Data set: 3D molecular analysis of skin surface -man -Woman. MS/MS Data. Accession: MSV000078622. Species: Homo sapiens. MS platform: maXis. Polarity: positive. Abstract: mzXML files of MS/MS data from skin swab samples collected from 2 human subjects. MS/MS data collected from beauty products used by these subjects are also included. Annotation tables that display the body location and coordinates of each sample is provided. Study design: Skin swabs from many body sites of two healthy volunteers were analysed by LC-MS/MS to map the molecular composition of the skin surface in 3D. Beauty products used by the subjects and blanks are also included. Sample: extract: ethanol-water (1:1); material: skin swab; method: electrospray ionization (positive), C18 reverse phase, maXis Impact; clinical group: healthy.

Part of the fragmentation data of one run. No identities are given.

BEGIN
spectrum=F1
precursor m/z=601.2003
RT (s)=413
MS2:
105.0316 ... 4
121.0950 ... 4
233.0658 ... 4
233.0871 ... 5
251.1265 ... 4
267.1996 ... 4
280.2285 ... 4
283.2888 ... 4
289.1138 ... 4
295.6891 ... 4
319.2172 ... 4
342.3041 ... 4
369.2274 ... 4
381.1163 ... 4
406.0084 ... 5
475.1803 ... 4
534.3414 ... 5
534.8246 ... 4
535.3587 ... 4
537.3362 ... 4
569.3950 ... 4
575.3662 ... 5
595.5195 ... 4
598.3253 ... 4
599.2847 ... 4
599.3406 ... 6
599.4260 ... 6
601.2029 ... 100
END

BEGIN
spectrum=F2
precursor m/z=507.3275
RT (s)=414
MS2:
159.0300 ... 9
166.0893 ... 9
199.0842 ... 9
215.0862 ... 10
230.7351 ... 10
244.0707 ... 9
275.1740 ... 11
294.7146 ... 9
315.1763 ... 8
320.1995 ... 13
325.1584 ... 9
342.6984 ... 13
359.8567 ... 9
364.7133 ... 10
397.1661 ... 11
454.3329 ... 9
468.2998 ... 18
475.2374 ... 9
475.2934 ... 10
476.4483 ... 9
477.8961 ... 12
484.2740 ... 9
498.8535 ... 10
502.0682 ... 11
505.2485 ... 14
505.2830 ... 10
505.3349 ... 10
507.3290 ... 100
END

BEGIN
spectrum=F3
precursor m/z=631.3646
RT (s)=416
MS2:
106.9162 ... 16
145.1045 ... 21
172.1163 ... 16
242.1613 ... 14
314.0595 ... 13
331.1856 ... 14
333.2461 ... 20
355.2001 ... 14
364.2180 ... 20
383.8085 ... 18
412.1863 ... 13
415.1779 ... 15
433.3047 ... 30
436.3178 ... 19
452.3310 ... 17
469.2912 ... 20
495.9397 ... 14
515.2136 ... 15
543.2700 ... 22
566.3339 ... 19
577.2755 ... 17
595.3863 ... 17
611.4418 ... 18
612.3821 ... 15
620.6946 ... 14
628.3919 ... 14
629.3860 ... 30
631.3668 ... 100
END

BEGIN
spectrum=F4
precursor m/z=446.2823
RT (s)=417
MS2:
113.0945 ... 3
133.0893 ... 3
154.1329 ... 3
188.0986 ... 4
203.1732 ... 4
221.1393 ... 8
232.1293 ... 3
254.1396 ... 3
261.1781 ... 3
263.2278 ... 4
324.3103 ... 3
338.2347 ... 3
351.2000 ... 4
362.2279 ... 3
362.7073 ... 3
403.8078 ... 3
410.2445 ... 4
411.8263 ... 4
425.3300 ... 4
430.6650 ... 3
432.6830 ... 3
435.2898 ... 8
435.7857 ... 4
435.8144 ... 3
443.3300 ... 6
444.3261 ... 4
444.3329 ... 3
446.2826 ... 100
END

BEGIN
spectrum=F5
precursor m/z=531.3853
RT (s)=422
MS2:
121.0663 ... 4
182.9053 ... 5
195.0131 ... 4
200.2396 ... 6
245.1285 ... 5
255.2334 ... 5
259.1178 ... 5
311.2972 ... 4
313.1471 ... 5
322.0570 ... 4
335.2261 ... 5
337.3868 ... 4
379.2372 ... 4
385.2180 ... 5
423.2881 ... 6
434.2090 ... 4
438.0288 ... 6
471.1487 ... 5
475.3530 ... 4
480.3564 ... 5
491.2223 ... 5
509.2503 ... 4
513.3347 ... 5
517.0140 ... 5
519.7737 ... 4
529.3132 ... 8
529.3877 ... 4
531.3864 ... 100
END

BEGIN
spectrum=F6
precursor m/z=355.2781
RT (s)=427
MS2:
88.8906 ... 4
95.9751 ... 4
101.0417 ... 7
145.1050 ... 4
160.1158 ... 5
182.1179 ... 10
197.2294 ... 4
198.9438 ... 5
245.0667 ... 5
246.1366 ... 6
248.7351 ... 5
254.2936 ... 5
297.2536 ... 7
305.1376 ... 6
309.2119 ... 4
311.7862 ... 4
313.2943 ... 5
313.3203 ... 5
314.2899 ... 8
331.3007 ... 5
332.3012 ... 4
335.2742 ... 5
339.2986 ... 6
340.2011 ... 4
340.3480 ... 4
353.1823 ... 4
353.2711 ... 4
355.2805 ... 100
END

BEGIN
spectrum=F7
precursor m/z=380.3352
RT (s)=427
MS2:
133.0869 ... 32
153.0508 ... 21
171.0064 ... 18
179.9381 ... 14
195.1215 ... 31
197.1260 ... 20
253.1808 ... 24
259.2594 ... 32
264.0823 ... 26
267.1509 ... 24
272.1448 ... 35
282.9338 ... 31
287.2522 ... 27
297.2347 ... 27
323.2482 ... 17
341.2191 ... 41
359.2075 ... 11
361.1944 ... 22
363.3107 ... 100
363.3499 ... 22
364.3137 ... 20
378.2658 ... 18
378.3307 ... 21
END

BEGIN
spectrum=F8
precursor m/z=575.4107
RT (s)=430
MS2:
107.9643 ... 7
135.0778 ... 5
157.0653 ... 4
189.0446 ... 5
211.0646 ... 4
231.0973 ... 5
257.0585 ... 4
276.1678 ... 4
277.1676 ... 6
309.1341 ... 7
319.7499 ... 6
357.8686 ... 5
365.2445 ... 5
372.4613 ... 5
419.3291 ... 4
445.1470 ... 6
448.7910 ... 4
453.2758 ... 4
460.2646 ... 6
471.9868 ... 7
530.7344 ... 5
531.3614 ... 5
549.2572 ... 4
558.3108 ... 5
573.1706 ... 6
573.2563 ... 5
573.3580 ... 4
575.4117 ... 100
END

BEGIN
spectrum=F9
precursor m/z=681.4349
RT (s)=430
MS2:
114.1066 ... 12
149.1360 ... 12
179.1082 ... 12
184.0753 ... 11
289.1435 ... 12
289.1942 ... 10
331.9142 ... 10
339.2463 ... 11
351.2415 ... 10
366.1368 ... 19
371.3022 ... 10
377.2459 ... 10
378.2531 ... 11
379.2098 ... 11
415.2755 ... 14
518.2679 ... 11
541.3051 ... 10
617.0310 ... 11
643.8961 ... 15
649.8237 ... 12
656.9513 ... 11
661.3938 ... 11
664.4718 ... 12
665.4315 ... 11
677.4662 ... 26
678.4719 ... 11
679.4240 ... 16
681.4288 ... 100
END

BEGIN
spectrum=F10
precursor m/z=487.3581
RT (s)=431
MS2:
82.9543 ... 5
107.0480 ... 5
131.0872 ... 6
133.0865 ... 5
158.9340 ... 4
192.9421 ... 6
201.1331 ... 5
217.0836 ... 5
240.8931 ... 4
255.2236 ... 4
269.1936 ... 5
281.1913 ... 4
306.1596 ... 6
312.1577 ... 6
315.7655 ... 5
319.2339 ... 6
329.2109 ... 4
343.2132 ... 4
352.2653 ... 7
353.1774 ... 5
403.1646 ... 4
446.3527 ... 5
458.2043 ... 4
479.6711 ... 4
485.3144 ... 5
485.3985 ... 4
485.7318 ... 5
487.3597 ... 100
END

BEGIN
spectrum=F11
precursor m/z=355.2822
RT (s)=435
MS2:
120.0719 ... 6
131.0852 ... 6
149.0584 ... 6
176.0028 ... 7
179.1430 ... 5
205.7779 ... 3
209.0226 ... 5
211.0648 ... 4
217.0781 ... 6
220.9366 ... 7
263.2430 ... 6
265.2215 ... 5
279.8900 ... 1
282.8663 ... 3
288.9137 ... 4
299.7167 ... 5
309.3759 ... 5
313.2906 ... 5
321.7678 ... 5
324.7415 ... 6
331.2999 ... 6
337.2005 ... 4
337.2736 ... 5
349.3060 ... 6
353.1443 ... 3
353.2116 ... 4
353.2639 ... 6
355.2806 ... 100
END

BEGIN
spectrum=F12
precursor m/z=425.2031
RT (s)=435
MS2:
121.0970 ... 26
211.8173 ... 20
231.1187 ... 36
250.1523 ... 30
252.1806 ... 36
255.2271 ... 69
260.2693 ... 40
271.1700 ... 32
275.0413 ... 22
311.2527 ... 36
313.2070 ... 43
327.2786 ... 36
338.1844 ... 24
342.4250 ... 39
356.2818 ... 27
360.2147 ... 36
365.1802 ... 30
366.2040 ... 29
368.4317 ... 26
373.3111 ... 29
385.1790 ... 22
386.1757 ... 30
407.3241 ... 31
407.9872 ... 16
409.3632 ... 31
422.2978 ... 28
423.2612 ... 100
423.6895 ... 36
END
